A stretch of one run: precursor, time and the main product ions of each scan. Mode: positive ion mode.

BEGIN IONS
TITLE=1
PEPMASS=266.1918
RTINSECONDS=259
191.127 6
193.084 6
196.121 4
197.117 6
208.113 8
210.132 8
219.134 6
221.119 6
224.146 4
236.148 7
237.144 4
238.166 9
239.128 5
239.164 7
250.157 7
251.158 4
264.172 11
266.190 100
END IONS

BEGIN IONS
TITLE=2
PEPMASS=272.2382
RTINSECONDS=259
112.871 7
184.091 7
195.108 5
230.103 5
239.940 7
242.188 10
256.126 5
259.143 6
259.955 7
270.128 29
270.164 7
270.221 100
272.238 64
END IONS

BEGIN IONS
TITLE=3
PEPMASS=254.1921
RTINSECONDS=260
174.140 7
195.132 9
196.110 6
198.127 10
210.123 7
211.133 7
212.146 6
213.151 5
224.145 10
225.155 6
227.166 6
238.157 5
238.187 7
239.169 5
239.213 7
247.143 7
252.173 17
254.192 100
END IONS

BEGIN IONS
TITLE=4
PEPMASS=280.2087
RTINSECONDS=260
158.091 7
179.098 6
183.056 7
191.031 8
196.106 7
199.049 7
208.111 6
209.120 7
222.127 11
231.119 7
242.135 6
247.944 6
250.159 11
251.160 8
260.138 7
278.145 6
278.189 34
280.206 100
END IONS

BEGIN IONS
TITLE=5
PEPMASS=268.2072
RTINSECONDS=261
185.125 7
198.129 12
208.113 9
209.121 8
210.127 8
213.058 9
224.143 8
225.154 8
237.147 7
238.155 15
239.164 13
241.089 10
250.159 9
251.165 8
252.178 9
255.110 8
266.190 90
268.205 100
END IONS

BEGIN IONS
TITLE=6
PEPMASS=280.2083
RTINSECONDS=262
123.027 6
169.086 6
179.106 6
207.130 8
207.155 6
222.129 5
225.148 4
242.076 6
251.104 5
251.140 6
251.165 8
252.167 5
260.149 5
261.138 6
262.153 5
278.143 5
278.189 31
280.207 100
END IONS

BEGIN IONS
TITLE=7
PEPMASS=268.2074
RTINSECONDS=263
111.087 9
135.077 7
182.094 8
199.138 7
208.085 7
210.125 17
211.129 12
211.153 8
212.138 9
216.088 8
222.135 8
223.132 10
224.143 11
227.087 13
250.941 8
255.196 8
266.190 76
268.206 100
END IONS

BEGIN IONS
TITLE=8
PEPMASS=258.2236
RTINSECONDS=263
122.089 8
126.875 8
157.086 8
174.130 8
186.130 11
188.138 6
199.130 5
202.160 9
203.172 8
213.145 12
217.185 20
226.156 7
228.182 8
242.191 6
245.126 7
256.110 10
256.207 41
258.220 100
END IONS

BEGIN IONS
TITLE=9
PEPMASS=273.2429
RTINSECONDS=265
184.110 52
200.077 51
205.080 37
209.981 43
214.163 32
215.167 62
230.189 44
242.187 31
246.134 28
248.091 43
256.197 40
259.136 32
260.142 31
271.152 39
273.241 100
END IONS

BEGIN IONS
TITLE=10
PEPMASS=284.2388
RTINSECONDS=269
100.080 5
121.030 5
171.119 5
212.068 5
214.157 4
222.138 5
224.143 4
229.097 5
238.161 6
239.174 5
240.235 12
241.086 4
244.235 4
257.224 6
266.184 6
268.205 4
282.221 57
284.236 100
END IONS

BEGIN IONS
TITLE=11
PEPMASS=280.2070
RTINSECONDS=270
167.036 3
180.921 4
202.829 4
208.113 6
210.137 6
211.135 4
221.118 5
222.124 7
224.141 6
237.145 4
238.166 5
239.164 4
251.164 7
264.168 4
265.175 5
277.108 4
278.188 13
280.205 100
END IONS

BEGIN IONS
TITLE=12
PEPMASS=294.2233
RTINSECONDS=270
181.080 9
191.142 7
224.139 7
226.153 8
227.961 9
229.089 11
239.164 10
241.182 8
250.160 14
273.051 9
276.185 8
292.168 7
292.202 42
294.221 100
END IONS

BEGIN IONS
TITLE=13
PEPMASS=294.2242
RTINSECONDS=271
107.934 8
146.099 11
151.076 8
155.008 8
166.071 8
195.103 8
209.117 10
218.128 10
224.148 10
235.295 9
237.111 8
250.161 11
262.158 15
265.182 15
266.187 10
278.194 13
292.206 70
294.221 100
END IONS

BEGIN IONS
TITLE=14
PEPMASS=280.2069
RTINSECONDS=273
107.096 8
110.106 6
133.060 9
196.119 5
210.129 9
214.009 8
222.129 6
223.167 6
225.149 10
236.140 6
237.153 5
243.114 6
250.159 5
251.157 7
264.178 6
265.184 7
278.190 29
280.207 100
END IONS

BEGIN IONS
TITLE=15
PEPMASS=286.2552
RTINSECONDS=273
126.895 6
131.074 7
158.097 4
200.143 5
214.162 4
227.074 9
230.093 4
242.108 5
258.126 5
268.204 4
269.121 6
270.124 6
270.222 10
271.125 6
284.143 17
284.236 100
286.251 68
END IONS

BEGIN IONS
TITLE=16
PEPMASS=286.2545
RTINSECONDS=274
106.035 5
110.062 5
212.124 5
212.146 5
213.076 5
215.172 6
217.185 5
228.085 7
228.170 5
240.171 7
241.090 9
243.101 7
253.176 6
256.206 5
273.153 7
284.147 8
284.236 76
286.252 100
END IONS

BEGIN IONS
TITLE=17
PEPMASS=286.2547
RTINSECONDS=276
46.059 7
146.097 4
148.109 5
163.139 5
172.117 8
174.125 9
184.106 4
187.134 5
198.124 12
223.063 6
228.170 6
240.081 7
242.187 4
255.103 5
272.151 5
284.146 19
284.237 67
286.253 100
END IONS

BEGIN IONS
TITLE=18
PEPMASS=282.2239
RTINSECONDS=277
159.108 8
194.097 8
210.120 13
211.142 9
221.158 14
224.143 7
226.162 8
227.011 9
227.084 8
238.155 19
239.169 8
240.095 8
241.085 7
266.943 10
267.195 8
280.171 9
280.206 61
282.221 100
END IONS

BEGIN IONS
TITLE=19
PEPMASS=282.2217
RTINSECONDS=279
177.057 9
195.105 8
202.128 9
210.127 7
219.089 9
222.126 10
223.105 12
224.146 16
225.157 10
229.221 9
236.147 6
239.161 13
252.176 6
274.077 8
280.114 8
280.208 67
280.279 10
282.223 100
END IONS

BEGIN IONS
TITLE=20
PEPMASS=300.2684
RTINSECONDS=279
184.110 7
227.157 7
238.114 5
257.248 6
298.166 6
298.252 100
300.269 26
END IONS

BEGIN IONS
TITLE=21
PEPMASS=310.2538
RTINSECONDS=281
97.063 8
236.143 6
237.896 8
265.180 6
277.074 5
277.142 8
293.207 5
294.220 7
295.224 7
308.238 79
310.253 100
END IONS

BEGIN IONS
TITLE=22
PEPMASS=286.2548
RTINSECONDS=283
91.053 5
122.107 5
154.061 6
177.097 5
192.038 5
201.145 4
212.135 4
213.146 8
213.166 5
214.157 7
231.119 6
243.191 6
267.192 6
270.221 6
273.236 4
284.144 12
284.240 25
286.253 100
END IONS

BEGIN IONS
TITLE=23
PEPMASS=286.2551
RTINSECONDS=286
60.071 7
119.087 5
173.116 6
184.116 5
185.064 8
202.161 5
214.165 6
225.144 6
227.205 6
243.197 5
258.178 9
259.131 8
268.211 7
282.297 8
284.150 5
284.236 45
284.293 5
286.253 100
END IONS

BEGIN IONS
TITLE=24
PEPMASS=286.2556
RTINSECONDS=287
119.091 5
121.087 5
162.130 4
174.131 4
186.128 8
190.160 4
228.173 3
230.186 6
231.198 3
240.026 5
244.108 4
270.281 7
272.144 4
284.149 4
284.197 4
284.236 21
284.286 6
286.252 100
END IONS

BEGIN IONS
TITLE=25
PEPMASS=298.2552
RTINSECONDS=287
168.063 7
224.146 9
236.893 6
238.170 5
239.162 7
255.103 5
260.134 8
265.250 5
267.199 5
284.027 7
296.142 8
296.237 44
298.253 100
END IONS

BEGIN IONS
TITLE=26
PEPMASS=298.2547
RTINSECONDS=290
109.102 8
146.097 12
158.095 7
158.935 8
187.134 8
193.070 8
198.127 10
211.144 8
212.144 10
242.187 8
252.174 10
255.908 7
257.244 8
261.986 8
269.129 10
296.198 9
296.238 44
298.253 100
END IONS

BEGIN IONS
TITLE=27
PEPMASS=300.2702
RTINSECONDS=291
172.114 5
209.805 8
212.142 7
213.102 7
228.171 5
229.182 12
242.198 8
245.125 7
255.107 5
257.251 6
258.215 5
259.149 8
269.129 6
298.166 14
298.255 100
300.269 85
END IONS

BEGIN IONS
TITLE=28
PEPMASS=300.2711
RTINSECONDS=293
134.099 9
160.114 9
163.948 6
164.899 7
174.128 5
174.918 6
175.147 7
190.117 7
228.174 8
243.192 12
250.974 7
257.243 5
259.144 7
270.117 5
275.911 7
298.159 11
298.253 63
300.269 100
END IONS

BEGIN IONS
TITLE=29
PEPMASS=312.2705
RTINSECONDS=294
100.076 5
136.933 4
139.073 5
192.891 5
202.163 4
204.080 4
226.184 5
252.167 3
268.111 3
268.217 3
273.117 5
310.137 4
310.167 5
310.253 39
312.269 100
END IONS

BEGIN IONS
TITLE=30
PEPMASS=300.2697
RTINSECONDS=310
121.087 5
148.888 6
161.125 10
173.123 7
174.138 5
181.084 8
189.152 5
190.010 10
193.102 5
204.177 12
230.192 11
242.192 5
257.251 6
285.101 7
298.154 5
298.191 6
298.251 33
300.270 100
END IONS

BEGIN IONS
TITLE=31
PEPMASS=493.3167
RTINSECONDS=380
140.997 7
171.056 5
184.074 8
243.126 11
247.165 8
318.208 6
355.358 8
420.130 8
493.312 100
END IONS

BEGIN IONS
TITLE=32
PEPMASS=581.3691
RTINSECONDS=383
87.013 7
243.123 7
259.111 5
265.255 7
317.204 13
353.257 13
438.708 7
579.282 17
581.367 100
END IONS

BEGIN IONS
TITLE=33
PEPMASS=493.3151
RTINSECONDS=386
183.032 9
184.072 16
198.881 8
247.116 5
287.149 8
290.896 8
323.050 9
440.893 8
490.369 5
493.311 100
END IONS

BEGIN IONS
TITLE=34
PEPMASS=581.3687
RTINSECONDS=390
127.040 5
139.113 4
172.191 6
265.255 7
268.998 5
287.101 7
339.284 7
357.297 4
404.819 6
462.292 4
581.367 100
END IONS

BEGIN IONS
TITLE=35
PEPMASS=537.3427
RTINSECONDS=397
132.105 7
156.074 6
170.091 7
242.058 7
287.118 5
537.340 100
END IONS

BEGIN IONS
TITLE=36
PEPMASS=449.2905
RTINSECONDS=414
112.048 2
156.076 3
171.064 4
174.070 2
186.088 1
199.101 1
319.134 2
337.160 4
429.178 1
446.986 2
449.289 100
END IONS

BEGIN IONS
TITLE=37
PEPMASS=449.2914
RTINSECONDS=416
111.041 1
127.038 2
156.073 4
184.118 2
186.087 3
215.092 2
337.165 1
377.195 2
378.201 2
449.288 100
END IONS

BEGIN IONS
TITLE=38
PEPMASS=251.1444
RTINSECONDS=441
166.074 17
167.083 18
178.078 21
179.083 22
180.093 35
181.101 39
191.085 27
192.094 27
193.100 49
195.115 20
206.107 16
207.116 23
209.134 20
210.136 15
221.128 15
233.129 17
249.165 39
251.141 100
END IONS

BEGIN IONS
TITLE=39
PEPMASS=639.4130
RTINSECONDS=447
155.066 6
324.199 4
413.263 5
425.167 6
513.270 4
568.321 5
639.408 100
END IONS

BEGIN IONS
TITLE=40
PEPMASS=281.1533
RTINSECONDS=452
121.030 10
149.024 100
149.137 6
150.023 13
169.099 5
205.103 5
223.086 7
237.069 9
237.123 6
246.091 6
249.183 12
253.096 7
261.127 14
263.103 6
263.146 4
268.129 6
279.122 6
279.172 13
END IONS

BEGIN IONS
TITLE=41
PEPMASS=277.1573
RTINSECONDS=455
121.031 8
145.096 6
149.022 100
150.026 10
155.104 5
165.067 4
205.087 11
229.098 7
233.072 4
233.095 7
235.058 8
247.074 6
251.086 6
259.109 5
261.129 21
275.136 7
275.173 13
275.237 5
END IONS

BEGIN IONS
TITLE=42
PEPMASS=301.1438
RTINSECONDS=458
134.097 5
142.074 6
145.104 5
165.071 5
169.088 4
185.136 5
197.138 4
235.066 7
239.189 4
245.081 9
261.147 4
271.240 6
299.205 7
301.140 100
END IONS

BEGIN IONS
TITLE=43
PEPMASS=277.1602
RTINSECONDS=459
119.087 9
149.022 100
165.071 6
191.088 6
201.133 9
203.089 6
206.109 7
217.107 8
219.123 12
233.098 9
235.134 8
237.128 7
242.108 6
250.117 7
259.142 6
275.144 15
275.178 9
277.162 36
END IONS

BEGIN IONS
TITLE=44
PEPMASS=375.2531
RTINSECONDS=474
241.041 4
249.115 4
250.160 4
271.211 5
278.072 5
307.166 4
313.203 3
315.138 4
315.198 5
333.187 3
333.244 3
334.182 6
373.357 4
375.251 100
END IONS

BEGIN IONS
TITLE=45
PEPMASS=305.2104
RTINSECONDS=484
193.069 8
204.093 6
205.153 8
215.147 8
225.049 8
242.085 9
265.151 11
287.146 9
289.167 19
292.104 7
294.154 8
302.205 6
303.188 20
305.208 100
END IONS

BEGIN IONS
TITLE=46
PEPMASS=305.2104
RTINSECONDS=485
107.086 7
109.108 8
131.092 13
153.069 7
163.030 9
169.088 9
172.114 9
219.115 7
219.164 8
221.155 8
224.092 9
243.185 9
246.138 6
251.110 10
285.102 7
287.138 7
303.194 11
305.208 100
END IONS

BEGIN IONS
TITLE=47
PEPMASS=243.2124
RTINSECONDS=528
105.072 13
117.071 17
119.084 19
129.069 11
130.075 11
131.085 48
133.100 21
134.106 12
141.069 14
144.093 14
145.101 100
147.118 12
158.110 14
159.118 26
160.118 23
173.132 31
201.166 12
243.209 42
END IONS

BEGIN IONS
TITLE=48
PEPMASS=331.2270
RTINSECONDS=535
145.095 9
155.090 6
157.107 9
177.169 5
193.103 4
197.133 5
206.117 5
211.150 6
221.144 6
229.160 4
237.097 5
278.209 5
293.194 4
303.177 7
329.147 8
329.191 15
329.241 11
331.224 100
END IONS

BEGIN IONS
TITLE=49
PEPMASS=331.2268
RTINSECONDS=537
135.117 4
149.021 7
189.087 5
194.077 4
196.111 5
241.161 5
245.196 4
246.103 5
247.146 4
275.139 5
289.203 4
297.174 8
301.083 4
311.234 5
329.153 14
329.195 5
329.245 6
331.224 100
END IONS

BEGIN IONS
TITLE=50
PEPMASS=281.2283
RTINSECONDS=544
128.065 27
143.084 38
156.092 29
157.101 49
169.104 21
171.117 33
179.085 23
181.098 21
193.101 20
195.114 19
197.131 23
209.133 30
211.149 29
225.165 28
237.164 21
279.173 33
279.211 67
281.227 100
END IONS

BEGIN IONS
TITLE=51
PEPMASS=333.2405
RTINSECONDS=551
157.080 9
201.121 6
201.836 9
223.099 9
224.128 100
225.142 7
229.094 6
243.278 9
249.144 7
266.953 9
275.145 7
299.190 10
315.169 6
315.234 14
320.193 9
331.222 28
331.263 25
333.238 40
END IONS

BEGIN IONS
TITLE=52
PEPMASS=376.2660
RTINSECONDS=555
94.066 3
131.085 14
134.102 3
143.087 7
159.115 13
171.112 3
173.133 89
174.135 16
175.136 3
185.132 29
186.135 4
213.163 4
337.212 3
373.357 4
374.376 9
376.265 100
END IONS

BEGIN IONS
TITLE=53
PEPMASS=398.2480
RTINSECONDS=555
121.098 7
294.209 6
358.185 5
361.215 7
395.360 7
396.280 8
396.361 17
398.246 100
END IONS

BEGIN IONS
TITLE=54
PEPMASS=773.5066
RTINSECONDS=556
184.073 7
357.212 8
358.190 8
395.163 9
395.214 10
396.230 9
397.212 7
398.244 100
399.187 7
399.246 34
400.244 7
401.258 7
416.259 9
417.263 9
425.242 5
427.230 5
465.218 5
773.500 13
END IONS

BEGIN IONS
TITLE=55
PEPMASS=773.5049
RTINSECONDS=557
264.234 6
333.255 8
361.156 5
366.184 5
376.262 5
394.210 5
395.198 8
395.254 6
397.280 5
398.246 100
399.249 22
400.252 7
401.245 8
415.224 5
416.256 14
417.251 6
695.774 5
773.502 15
END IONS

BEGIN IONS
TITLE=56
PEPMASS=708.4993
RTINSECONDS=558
331.224 6
332.228 3
333.240 100
334.244 25
335.252 5
337.215 5
371.158 3
376.258 5
379.235 3
381.235 4
398.242 15
399.292 4
END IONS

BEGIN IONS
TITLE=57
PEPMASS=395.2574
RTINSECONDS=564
119.087 45
195.116 41
223.081 47
337.211 30
346.216 40
352.235 36
353.245 36
355.153 38
362.169 36
374.193 47
377.237 41
393.197 57
393.251 59
395.263 100
END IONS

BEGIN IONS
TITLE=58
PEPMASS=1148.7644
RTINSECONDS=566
398.246 100
399.249 33
400.253 5
416.253 14
417.255 5
773.503 45
774.506 26
775.508 10
776.497 4
END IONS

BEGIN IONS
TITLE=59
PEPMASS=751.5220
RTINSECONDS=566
373.212 6
375.230 12
376.264 100
377.267 31
378.265 5
379.223 3
381.240 4
END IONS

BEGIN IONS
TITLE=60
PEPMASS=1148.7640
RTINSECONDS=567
391.115 4
395.248 4
398.046 3
398.246 100
399.249 35
400.248 10
401.215 4
416.259 13
417.263 11
765.367 3
771.506 3
772.478 3
773.503 39
774.503 35
775.498 10
776.508 6
END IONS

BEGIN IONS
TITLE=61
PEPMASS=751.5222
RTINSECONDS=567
300.699 6
333.239 7
373.217 6
374.218 5
375.233 17
376.265 100
377.265 30
378.261 7
379.229 12
379.257 13
381.232 21
393.238 5
393.274 6
395.247 7
398.243 14
399.257 6
421.259 7
577.528 8
END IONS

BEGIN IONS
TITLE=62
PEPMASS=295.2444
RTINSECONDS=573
109.102 13
143.086 16
155.087 19
157.101 14
159.119 16
171.116 29
172.121 16
183.116 15
194.109 14
197.128 22
199.148 15
211.151 19
213.163 13
237.168 15
239.181 17
293.189 39
293.226 100
295.243 82
END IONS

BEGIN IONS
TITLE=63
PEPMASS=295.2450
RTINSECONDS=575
141.072 17
143.085 36
155.083 16
156.092 20
157.099 22
169.101 26
171.118 22
181.100 19
185.130 17
195.116 19
197.132 32
207.116 15
213.160 14
225.166 18
238.169 14
293.188 22
293.228 68
295.242 100
END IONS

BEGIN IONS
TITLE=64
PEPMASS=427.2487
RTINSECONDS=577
116.947 4
127.111 5
144.140 4
187.153 4
189.017 5
261.998 4
301.141 18
302.145 8
307.067 4
354.193 5
385.214 4
387.224 5
424.391 17
425.114 4
425.166 5
425.289 13
425.397 12
427.245 100
END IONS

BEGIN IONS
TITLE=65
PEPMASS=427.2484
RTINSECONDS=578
127.114 7
130.162 4
157.085 4
160.974 4
189.015 9
231.167 4
301.141 13
302.143 4
361.438 5
385.216 6
409.253 4
410.818 4
424.394 12
425.231 5
425.286 37
425.400 8
425.696 4
427.244 100
END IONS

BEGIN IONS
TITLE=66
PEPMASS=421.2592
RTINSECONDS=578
121.120 5
127.112 4
135.045 9
153.054 6
171.138 6
245.028 5
309.137 8
362.223 4
376.178 4
377.244 6
383.203 3
383.240 3
399.151 3
419.148 9
419.198 3
419.257 4
419.349 3
421.256 100
END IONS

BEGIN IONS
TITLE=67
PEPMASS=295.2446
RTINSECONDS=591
129.071 24
143.085 21
145.102 20
155.084 32
157.101 38
159.116 19
171.115 36
173.130 22
182.108 22
183.117 20
185.132 36
197.131 29
199.150 19
211.151 26
253.196 21
293.186 20
293.226 38
295.242 100
END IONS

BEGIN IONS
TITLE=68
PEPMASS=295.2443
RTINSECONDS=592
131.086 13
143.085 15
145.103 16
155.086 15
156.091 14
157.102 17
159.117 16
169.101 15
171.117 26
181.102 16
183.114 21
185.132 20
187.146 13
225.163 14
239.183 14
253.195 20
293.223 21
295.243 100
END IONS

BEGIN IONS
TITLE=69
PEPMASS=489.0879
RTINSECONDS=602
121.031 11
149.023 100
150.025 19
172.955 8
174.953 16
205.088 8
210.102 7
263.039 7
284.171 7
389.248 7
391.256 9
417.032 9
418.032 11
419.023 11
486.410 12
487.410 8
487.511 11
489.084 34
END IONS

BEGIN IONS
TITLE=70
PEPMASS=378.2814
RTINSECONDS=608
107.088 8
119.085 4
137.128 7
157.107 5
159.117 7
162.135 6
173.133 5
175.146 18
176.152 7
187.148 27
201.124 5
257.227 5
265.110 5
295.205 5
337.212 7
375.377 8
376.261 5
378.278 100
END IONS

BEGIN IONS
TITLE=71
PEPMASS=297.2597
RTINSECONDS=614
131.086 26
133.102 19
143.086 37
145.101 44
157.102 84
158.105 16
159.116 21
171.118 23
173.132 26
183.116 17
185.134 34
197.133 19
199.149 31
213.164 30
215.180 23
241.194 28
295.240 29
297.258 100
END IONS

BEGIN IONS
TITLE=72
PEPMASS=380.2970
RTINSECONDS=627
97.101 6
133.099 5
135.116 15
149.030 6
163.148 7
173.100 10
212.107 5
225.126 5
249.183 7
259.239 7
267.270 6
358.251 10
362.263 10
363.270 6
377.241 8
377.814 6
378.271 8
380.294 100
END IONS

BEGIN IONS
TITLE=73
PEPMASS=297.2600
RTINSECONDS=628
119.085 14
131.086 27
143.085 28
145.100 43
157.101 22
159.115 40
171.116 23
173.132 23
187.149 26
199.146 18
201.163 13
213.165 13
215.180 20
229.193 13
243.210 14
295.243 12
295.294 18
297.257 100
END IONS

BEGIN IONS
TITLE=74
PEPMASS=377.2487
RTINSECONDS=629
105.070 26
109.101 26
123.115 19
129.087 20
135.116 34
163.146 36
203.176 21
229.191 20
259.244 35
313.290 35
319.202 20
335.277 20
337.252 23
339.232 23
341.228 24
375.227 25
375.271 71
377.248 100
END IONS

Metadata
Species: Cyanobacteria
Mass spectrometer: maXis
Preparation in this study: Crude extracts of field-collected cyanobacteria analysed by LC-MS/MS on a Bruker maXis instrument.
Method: maXis LC-MS/MS
Material: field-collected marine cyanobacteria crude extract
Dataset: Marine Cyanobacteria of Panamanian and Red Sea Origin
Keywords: cyanobacteria
